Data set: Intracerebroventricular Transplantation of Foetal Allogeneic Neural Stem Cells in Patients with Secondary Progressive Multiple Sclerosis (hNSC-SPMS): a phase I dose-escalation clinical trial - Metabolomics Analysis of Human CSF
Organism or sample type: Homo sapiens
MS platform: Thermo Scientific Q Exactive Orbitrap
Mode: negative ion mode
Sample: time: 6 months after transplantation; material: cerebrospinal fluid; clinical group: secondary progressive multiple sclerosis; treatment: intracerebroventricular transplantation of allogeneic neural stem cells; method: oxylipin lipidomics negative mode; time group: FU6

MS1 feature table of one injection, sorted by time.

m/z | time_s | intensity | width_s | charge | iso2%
223.375 | 3 | 2.5e4 | 2 | - | -
239.445 | 3 | 2.4e4 | 2 | - | -
419.051 | 3 | 2.3e4 | 3 | - | -
131.035 | 4 | 7.1e4 | 3 | - | -
174.077 | 5 | 2.1e4 | 9 | - | -
175.861 | 5 | 2.0e4 | 4 | - | -
171.113 | 5 | 2.1e4 | 3 | - | -
105.935 | 6 | 2.1e4 | 5 | - | -
145.051 | 7 | 6.0e4 | 4 | - | -
228.960 | 8 | 2.1e4 | 6 | - | -
215.129 | 9 | 2.3e4 | 13 | - | -
199.108 | 9 | 2.2e4 | 16 | - | -
213.113 | 9 | 2.2e4 | 8 | - | -
270.216 | 9 | 2.0e4 | 9 | - | -
586.982 | 10 | 2.1e4 | 3 | - | -
207.836 | 10 | 2.0e4 | 2 | - | -
172.051 | 10 | 2.0e4 | 6 | - | -
263.152 | 11 | 2.0e4 | 4 | - | -
233.931 | 11 | 1.9e4 | 10 | - | -
266.151 | 12 | 2.2e4 | 9 | - | -
191.954 | 13 | 2.1e4 | 9 | - | -
207.836 | 13 | 2.5e4 | 2 | - | -
264.135 | 13 | 2.0e4 | 8 | - | -
218.104 | 13 | 1.9e4 | 5 | - | -
108.055 | 14 | 2.3e4 | 8 | - | -
272.995 | 14 | 1.9e4 | 7 | - | -
172.097 | 15 | 2.2e4 | 12 | - | -
174.077 | 15 | 2.1e4 | 2 | - | -
175.087 | 15 | 2.1e4 | 7 | - | -
250.120 | 15 | 2.2e4 | 12 | - | -
311.853 | 15 | 2.2e4 | 9 | - | -
261.851 | 15 | 2.1e4 | 13 | - | -
252.135 | 17 | 2.2e4 | 14 | - | -
212.104 | 17 | 3.0e4 | 26 | - | -
155.902 | 17 | 2.2e4 | 15 | - | -
160.087 | 17 | 2.1e4 | 7 | - | -
195.913 | 17 | 2.0e4 | 6 | - | -
275.152 | 18 | 2.5e4 | 17 | - | -
162.838 | 18 | 2.2e4 | 11 | - | -
169.086 | 19 | 2.3e4 | 5 | - | -
138.074 | 19 | 2.1e4 | 5 | - | -
146.922 | 19 | 1.2e5 | 18 | - | -
244.120 | 20 | 2.6e4 | 28 | - | -
661.998 | 20 | 2.3e4 | 12 | - | -
216.967 | 20 | 2.1e4 | 6 | - | -
246.125 | 20 | 2.0e4 | 6 | - | -
223.376 | 20 | 2.7e4 | 7 | - | -
256.121 | 20 | 2.8e4 | 13 | - | -
112.050 | 20 | 2.8e4 | 29 | - | -
232.120 | 20 | 2.5e4 | 18 | - | -
372.066 | 20 | 2.0e4 | 9 | - | -
225.001 | 20 | 1.9e4 | 8 | - | -
237.099 | 21 | 2.9e4 | 26 | - | -
147.030 | 21 | 2.6e4 | 7 | - | -
251.115 | 21 | 2.6e4 | 25 | - | -
174.863 | 21 | 2.3e4 | 14 | - | -
258.100 | 21 | 2.2e4 | 9 | - | -
184.072 | 21 | 2.2e4 | 10 | - | -
163.051 | 22 | 3.3e4 | 18 | - | -
195.088 | 22 | 2.6e4 | 22 | - | -
213.088 | 22 | 2.6e4 | 13 | - | -
108.055 | 22 | 2.6e4 | 14 | - | -
249.099 | 22 | 2.2e4 | 8 | - | -
139.061 | 22 | 2.1e4 | 5 | - | -
272.116 | 22 | 2.1e4 | 5 | - | -
155.036 | 22 | 2.0e4 | 6 | - | -
119.034 | 22 | 2.0e5 | 9 | - | -
187.062 | 22 | 9.9e4 | 11 | - | -
161.046 | 22 | 7.4e4 | 11 | - | -
218.104 | 22 | 2.8e4 | 12 | - | -
239.445 | 22 | 2.4e4 | 4 | - | -
176.057 | 22 | 2.2e4 | 5 | - | -
229.084 | 22 | 2.1e4 | 4 | - | -
158.046 | 22 | 2.1e4 | 4 | - | -
165.262 | 22 | 2.0e4 | 3 | - | -
117.059 | 22 | 1.9e4 | 3 | - | -
145.051 | 23 | 1.9e5 | 11 | - | -
159.067 | 23 | 1.3e5 | 16 | - | -
160.051 | 23 | 1.2e5 | 12 | - | -
178.062 | 23 | 9.0e4 | 11 | - | -
146.035 | 23 | 8.9e4 | 10 | - | -
186.078 | 23 | 6.6e4 | 13 | - | -
193.073 | 23 | 6.6e4 | 10 | - | -
205.073 | 23 | 6.4e4 | 11 | - | -
126.030 | 23 | 5.7e4 | 13 | - | -
149.035 | 23 | 5.3e4 | 10 | - | -
172.062 | 23 | 5.1e4 | 12 | - | -
142.040 | 23 | 5.0e4 | 15 | - | -
214.073 | 23 | 4.9e4 | 10 | - | -
230.104 | 23 | 4.0e4 | 16 | - | -
194.057 | 23 | 3.5e4 | 8 | - | -
162.030 | 23 | 3.3e4 | 7 | - | -
174.077 | 23 | 3.2e4 | 14 | - | -
186.067 | 23 | 3.1e4 | 12 | - | -
244.084 | 23 | 3.1e4 | 5 | - | -
246.100 | 23 | 3.1e4 | 11 | - | -
149.054 | 23 | 3.0e4 | 11 | - | -
218.068 | 23 | 2.8e4 | 5 | - | -
208.072 | 23 | 2.8e4 | 12 | - | -
180.041 | 23 | 2.5e4 | 5 | - | -
131.043 | 23 | 2.5e4 | 12 | - | -
255.100 | 23 | 2.4e4 | 6 | - | -
129.045 | 23 | 2.4e4 | 29 | - | -
200.057 | 23 | 2.3e4 | 7 | - | -
223.083 | 23 | 2.2e4 | 4 | - | -
225.089 | 23 | 2.1e4 | 7 | - | -
187.928 | 23 | 2.1e4 | 5 | - | -
136.051 | 23 | 2.9e5 | 14 | 1 | -
163.062 | 23 | 2.4e5 | 11 | - | -
175.062 | 23 | 1.5e5 | 11 | - | -
157.051 | 23 | 1.3e5 | 13 | - | -
171.067 | 23 | 1.3e5 | 13 | - | -
189.078 | 23 | 1.2e5 | 12 | - | -
118.040 | 23 | 1.2e5 | 16 | - | -
166.061 | 23 | 1.1e5 | 14 | - | -
216.089 | 23 | 6.4e4 | 11 | - | -
155.045 | 23 | 5.9e4 | 12 | - | -
219.088 | 23 | 5.2e4 | 16 | - | -
190.062 | 23 | 4.8e4 | 11 | - | -
172.051 | 23 | 3.9e4 | 11 | - | -
199.062 | 23 | 3.8e4 | 11 | - | -
188.057 | 23 | 3.8e4 | 9 | - | -
183.067 | 23 | 3.5e4 | 12 | - | -
129.029 | 23 | 3.3e4 | 20 | - | -
210.078 | 23 | 2.9e4 | 8 | - | -
181.072 | 23 | 2.8e4 | 11 | - | -
212.094 | 23 | 2.7e4 | 11 | - | -
167.057 | 23 | 2.5e4 | 9 | - | -
159.056 | 23 | 2.2e4 | 8 | - | -
315.059 | 23 | 2.2e4 | 3 | - | -
175.861 | 23 | 2.1e4 | 8 | - | -
134.035 | 24 | 2.9e5 | 13 | - | -
122.035 | 24 | 2.9e5 | 12 | - | -
121.051 | 24 | 1.6e5 | 18 | - | -
140.046 | 24 | 1.1e5 | 12 | - | -
119.024 | 24 | 1.1e5 | 11 | - | -
201.078 | 24 | 8.0e4 | 12 | - | -
202.073 | 24 | 8.0e4 | 9 | - | -
113.034 | 24 | 7.8e4 | 17 | - | -
173.046 | 24 | 7.0e4 | 10 | - | -
179.057 | 24 | 6.8e4 | 8 | - | -
141.030 | 24 | 6.2e4 | 9 | - | -
190.073 | 24 | 4.6e4 | 12 | - | -
137.046 | 24 | 4.2e4 | 12 | - | -
232.084 | 24 | 4.1e4 | 9 | - | -
203.057 | 24 | 4.0e4 | 8 | - | -
135.019 | 24 | 3.7e4 | 11 | - | -
153.030 | 24 | 3.3e4 | 7 | - | -
169.051 | 24 | 3.1e4 | 11 | - | -
200.094 | 24 | 2.8e4 | 11 | - | -
240.089 | 24 | 2.3e4 | 6 | - | -
129.018 | 24 | 1.9e4 | 5 | - | -
107.035 | 24 | 1.4e5 | 15 | - | -
147.067 | 24 | 1.2e5 | 24 | - | -
152.046 | 24 | 1.1e5 | 11 | - | -
111.019 | 24 | 9.3e4 | 13 | - | -
182.056 | 24 | 4.0e4 | 7 | - | -
220.084 | 24 | 3.4e4 | 7 | - | -
196.072 | 24 | 3.2e4 | 17 | - | -
242.105 | 24 | 3.1e4 | 16 | - | -
135.029 | 24 | 2.7e4 | 5 | - | -
267.072 | 24 | 2.2e4 | 8 | - | -
196.062 | 24 | 2.2e4 | 9 | - | -
137.035 | 24 | 1.3e5 | 11 | - | -
149.046 | 24 | 1.1e5 | 9 | - | -
191.057 | 24 | 6.2e4 | 9 | - | -
138.030 | 24 | 5.6e4 | 11 | - | -
120.019 | 24 | 4.5e4 | 11 | - | -
228.089 | 24 | 4.5e4 | 12 | - | -
217.073 | 24 | 4.2e4 | 10 | - | -
158.035 | 24 | 3.9e4 | 10 | - | -
213.078 | 24 | 3.4e4 | 13 | - | -
167.045 | 24 | 2.7e4 | 16 | - | -
177.041 | 24 | 2.6e4 | 5 | - | -
184.062 | 24 | 2.6e4 | 10 | - | -
159.030 | 24 | 2.3e4 | 7 | - | -
170.056 | 24 | 2.3e4 | 5 | - | -
221.068 | 24 | 2.2e4 | 5 | - | -
164.046 | 25 | 1.2e5 | 9 | - | -
133.051 | 25 | 1.2e5 | 15 | - | -
123.019 | 25 | 7.8e4 | 11 | - | -
150.030 | 25 | 6.0e4 | 10 | - | -
176.046 | 25 | 5.4e4 | 9 | - | -
104.042 | 25 | 4.7e4 | 12 | - | -
168.041 | 25 | 3.3e4 | 11 | - | -
260.115 | 25 | 2.9e4 | 13 | - | -
241.084 | 25 | 2.6e4 | 7 | - | -
115.029 | 25 | 2.6e4 | 8 | - | -
143.035 | 25 | 2.3e4 | 9 | - | -
123.038 | 25 | 2.3e4 | 3 | - | -
140.034 | 25 | 2.2e4 | 6 | - | -
227.094 | 25 | 2.2e4 | 6 | - | -
561.041 | 25 | 2.0e4 | 5 | - | -
231.088 | 25 | 3.6e4 | 12 | - | -
160.062 | 25 | 2.5e4 | 11 | - | -
126.019 | 25 | 2.1e4 | 7 | - | -
156.056 | 26 | 5.4e4 | 15 | - | -
135.067 | 26 | 3.1e4 | 20 | - | -
209.067 | 26 | 2.2e4 | 5 | - | -
243.100 | 26 | 2.2e4 | 6 | - | -
198.078 | 26 | 4.4e4 | 12 | - | -
204.089 | 26 | 3.5e4 | 13 | - | -
274.131 | 26 | 2.6e4 | 14 | - | -
162.078 | 26 | 2.5e4 | 10 | - | -
122.071 | 26 | 2.4e4 | 28 | - | -
215.129 | 26 | 2.2e4 | 9 | - | -
259.999 | 27 | 2.4e4 | 9 | - | -
141.055 | 27 | 2.1e4 | 4 | - | -
121.059 | 27 | 2.3e4 | 23 | - | -
133.059 | 27 | 2.2e4 | 7 | - | -
660.001 | 27 | 1.9e4 | 6 | - | -
223.109 | 28 | 2.2e4 | 4 | - | -
155.902 | 28 | 2.1e4 | 4 | - | -
243.160 | 28 | 2.0e4 | 4 | - | -
263.115 | 28 | 2.2e4 | 12 | - | -
249.136 | 29 | 2.9e4 | 8 | - | -
261.136 | 29 | 2.8e4 | 5 | - | -
223.120 | 29 | 2.6e4 | 6 | - | -
248.115 | 29 | 2.3e4 | 11 | - | -
431.124 | 29 | 2.1e4 | 5 | - | -
243.125 | 29 | 2.5e4 | 7 | - | -
232.120 | 29 | 2.4e4 | 6 | - | -
238.120 | 29 | 2.4e4 | 7 | - | -
227.093 | 29 | 2.0e4 | 3 | - | -
122.893 | 29 | 1.9e4 | 3 | - | -
192.114 | 30 | 3.6e4 | 10 | - | -
210.124 | 30 | 2.4e4 | 5 | - | -
304.915 | 30 | 2.1e4 | 3 | - | -
262.131 | 30 | 2.1e4 | 3 | - | -
261.914 | 30 | 2.1e4 | 4 | - | -
567.089 | 30 | 2.0e4 | 4 | - | -
175.087 | 30 | 2.0e4 | 4 | - | -
211.108 | 30 | 2.8e4 | 4 | - | -
139.087 | 30 | 2.2e4 | 2 | - | -
176.092 | 31 | 3.8e4 | 8 | - | -
234.125 | 31 | 3.3e4 | 10 | - | -
259.120 | 31 | 2.9e4 | 29 | - | -
140.082 | 31 | 2.7e4 | 5 | - | -
132.066 | 31 | 2.5e4 | 4 | - | -
199.108 | 31 | 2.1e4 | 4 | - | -
146.081 | 31 | 3.2e4 | 7 | - | -
152.071 | 31 | 2.4e4 | 7 | - | -
134.864 | 31 | 2.7e4 | 5 | - | -
447.064 | 31 | 2.4e4 | 4 | - | -
325.889 | 32 | 3.1e4 | 1 | - | -
597.011 | 32 | 2.9e4 | 5 | - | -
230.909 | 32 | 4.3e4 | 3 | - | -
294.880 | 32 | 1.2e5 | 3 | - | -
248.919 | 32 | 8.1e4 | 3 | - | -
139.983 | 32 | 7.3e4 | 4 | - | -
157.999 | 32 | 6.4e4 | 4 | - | -
260.919 | 32 | 6.3e4 | 3 | - | -
308.886 | 32 | 6.1e4 | 3 | - | -
296.877 | 32 | 5.7e4 | 3 | - | -
298.884 | 32 | 5.4e4 | 2 | - | -
142.983 | 32 | 5.2e4 | 4 | - | -
173.012 | 32 | 5.1e4 | 3 | - | -
266.885 | 32 | 4.5e4 | 2 | - | -
305.928 | 32 | 3.9e4 | 3 | - | -
286.958 | 32 | 3.6e4 | 3 | - | -
260.951 | 32 | 3.4e4 | 3 | - | -
168.998 | 32 | 3.3e4 | 2 | - | -
422.868 | 32 | 3.2e4 | 2 | - | -
225.124 | 32 | 2.9e4 | 8 | - | -
160.841 | 32 | 2.6e4 | 5 | - | -
285.915 | 32 | 2.6e4 | 2 | - | -
402.917 | 33 | 2.3e5 | 3 | 1 | 23
302.930 | 33 | 1.3e5 | 4 | - | -
136.939 | 33 | 1.3e5 | 4 | - | -
458.870 | 33 | 1.2e5 | 3 | - | -
422.887 | 33 | 7.4e4 | 3 | - | -
180.899 | 33 | 7.0e4 | 5 | - | -
459.871 | 33 | 6.8e4 | 3 | - | -
460.868 | 33 | 6.4e4 | 2 | - | -
421.837 | 33 | 4.9e4 | 3 | - | -
197.005 | 33 | 4.7e4 | 3 | - | -
428.916 | 33 | 4.3e4 | 2 | - | -
423.886 | 33 | 4.3e4 | 2 | - | -
289.923 | 33 | 3.8e4 | 3 | - | -
434.867 | 33 | 3.5e4 | 1 | - | -
316.894 | 33 | 3.3e4 | 2 | - | -
144.942 | 33 | 3.2e4 | 4 | - | -
128.071 | 33 | 2.9e4 | 9 | - | -
418.889 | 33 | 2.9e5 | 3 | 1 | 45
164.934 | 33 | 2.1e5 | 4 | - | -
217.020 | 33 | 1.4e5 | 4 | - | -
232.923 | 33 | 1.4e5 | 4 | - | -
421.888 | 33 | 1.1e5 | 3 | - | -
164.944 | 33 | 1.0e5 | 4 | - | -
126.988 | 33 | 1.0e5 | 4 | - | -
256.964 | 33 | 8.4e4 | 3 | - | -
243.980 | 33 | 8.3e4 | 3 | - | -
390.917 | 33 | 8.2e4 | 2 | - | -
316.985 | 33 | 7.7e4 | 3 | - | -
253.964 | 33 | 7.6e4 | 3 | - | -
529.091 | 33 | 7.3e4 | 3 | - | -
290.934 | 33 | 6.9e4 | 4 | - | -
398.976 | 33 | 6.8e4 | 2 | - | -
503.867 | 33 | 6.7e4 | 2 | - | -
427.920 | 33 | 6.7e4 | 2 | - | -
532.868 | 33 | 6.5e4 | 5 | 1 | 80
344.888 | 33 | 6.0e4 | 2 | - | -
516.897 | 33 | 5.6e4 | 2 | - | -
330.975 | 33 | 5.5e4 | 3 | - | -
330.950 | 33 | 5.0e4 | 2 | - | -
280.913 | 33 | 4.8e4 | 2 | - | -
499.942 | 33 | 4.8e4 | 1 | - | -
265.878 | 33 | 4.6e4 | 3 | - | -
392.895 | 33 | 4.2e4 | 5 | - | -
408.861 | 33 | 4.1e4 | 2 | - | -
391.918 | 33 | 3.9e4 | 2 | - | -
212.005 | 33 | 3.9e4 | 3 | - | -
309.905 | 33 | 3.7e4 | 3 | - | -
313.922 | 33 | 3.7e4 | 3 | - | -
247.031 | 33 | 3.6e4 | 3 | - | -
241.964 | 33 | 3.3e4 | 2 | - | -
376.839 | 33 | 3.1e4 | 2 | - | -
131.983 | 34 | 2.9e5 | 4 | 1 | -
500.920 | 34 | 2.7e5 | 2 | - | -
284.996 | 34 | 2.7e5 | 3 | 1 | 30
322.942 | 34 | 2.7e5 | 3 | 1 | 38
384.960 | 34 | 2.4e5 | 2 | 1 | 32
358.945 | 34 | 2.3e5 | 3 | - | -
389.887 | 34 | 2.2e5 | 3 | 1 | 29
472.925 | 34 | 2.1e5 | 2 | - | -
129.003 | 34 | 2.0e5 | 4 | - | -
502.918 | 34 | 1.8e5 | 2 | 1 | -
501.921 | 34 | 1.7e5 | 2 | - | -
255.980 | 34 | 1.4e5 | 3 | 1 | -
474.923 | 34 | 1.2e5 | 2 | 1 | -
473.926 | 34 | 1.1e5 | 2 | - | -
278.925 | 34 | 1.1e5 | 3 | - | -
231.916 | 34 | 1.0e5 | 4 | - | -
208.961 | 34 | 1.0e5 | 4 | - | -
359.946 | 34 | 9.9e4 | 2 | - | -
360.942 | 34 | 9.5e4 | 3 | - | -
263.917 | 34 | 9.3e4 | 3 | - | -
294.947 | 34 | 9.2e4 | 3 | - | -
426.919 | 34 | 9.2e4 | 2 | - | -
314.970 | 34 | 8.1e4 | 2 | - | -
184.903 | 34 | 8.1e4 | 4 | - | -
361.892 | 34 | 8.1e4 | 3 | - | -
269.960 | 34 | 7.9e4 | 2 | - | -
102.987 | 34 | 7.8e4 | 4 | - | -
498.941 | 34 | 7.3e4 | 2 | - | -
376.911 | 34 | 7.2e4 | 2 | - | -
416.910 | 34 | 6.5e4 | 3 | - | -
247.911 | 34 | 6.1e4 | 4 | - | -
302.914 | 34 | 5.9e4 | 3 | - | -
401.950 | 34 | 5.5e4 | 2 | - | -
297.878 | 34 | 5.3e4 | 3 | - | -
266.925 | 34 | 5.2e4 | 2 | - | -
331.001 | 34 | 4.8e4 | 2 | - | -
378.907 | 34 | 4.5e4 | 2 | - | -
310.986 | 34 | 4.5e4 | 2 | - | -
273.911 | 34 | 4.4e4 | 3 | - | -
461.868 | 34 | 4.4e4 | 2 | - | -
504.871 | 34 | 4.4e4 | 4 | - | -
530.092 | 34 | 4.2e4 | 3 | - | -
535.869 | 34 | 4.1e4 | 1 | - | -
287.970 | 34 | 4.1e4 | 5 | - | -
185.030 | 34 | 4.0e4 | 3 | - | -
361.943 | 34 | 3.9e4 | 2 | - | -
343.001 | 34 | 3.9e4 | 2 | - | -
220.924 | 34 | 3.6e4 | 2 | - | -
307.907 | 34 | 2.0e5 | 4 | - | -
276.954 | 34 | 1.5e5 | 4 | - | -
120.954 | 34 | 1.5e5 | 4 | - | -
216.969 | 34 | 1.4e5 | 3 | 1 | 27
234.935 | 34 | 9.9e4 | 3 | - | -
289.949 | 34 | 9.9e4 | 3 | - | -
155.978 | 34 | 9.0e4 | 4 | - | -
540.915 | 34 | 7.2e4 | 2 | - | -
154.983 | 34 | 6.3e4 | 4 | - | -
369.960 | 34 | 5.8e4 | 2 | - | -
308.905 | 34 | 5.6e4 | 4 | - | -
200.989 | 34 | 5.6e4 | 4 | - | -
230.151 | 34 | 5.0e4 | 2 | - | -
143.019 | 34 | 4.8e4 | 4 | - | -
122.951 | 34 | 4.5e4 | 3 | - | -
243.036 | 34 | 4.2e4 | 4 | - | -
229.020 | 34 | 3.9e4 | 3 | - | -
203.004 | 34 | 2.4e5 | 4 | - | -
426.932 | 34 | 2.1e5 | 3 | - | -
259.079 | 34 | 1.3e5 | 1 | - | -
412.876 | 34 | 1.1e5 | 3 | - | -
457.874 | 34 | 1.0e5 | 4 | - | -
606.039 | 34 | 9.6e4 | 5 | 1 | -
338.967 | 34 | 9.0e4 | 3 | - | -
452.948 | 34 | 8.1e4 | 2 | - | -
382.924 | 34 | 6.5e4 | 2 | - | -
344.924 | 34 | 4.6e4 | 3 | - | -
455.929 | 34 | 4.5e4 | 2 | - | -
216.995 | 34 | 4.0e4 | 4 | - | -
205.002 | 34 | 3.9e4 | 4 | - | -
236.140 | 34 | 3.9e4 | 10 | - | -
273.430 | 34 | 3.9e4 | 3 | - | -
415.875 | 34 | 3.6e4 | 2 | - | -
270.992 | 35 | 1.7e5 | 2 | - | -
343.894 | 35 | 1.3e5 | 2 | - | -
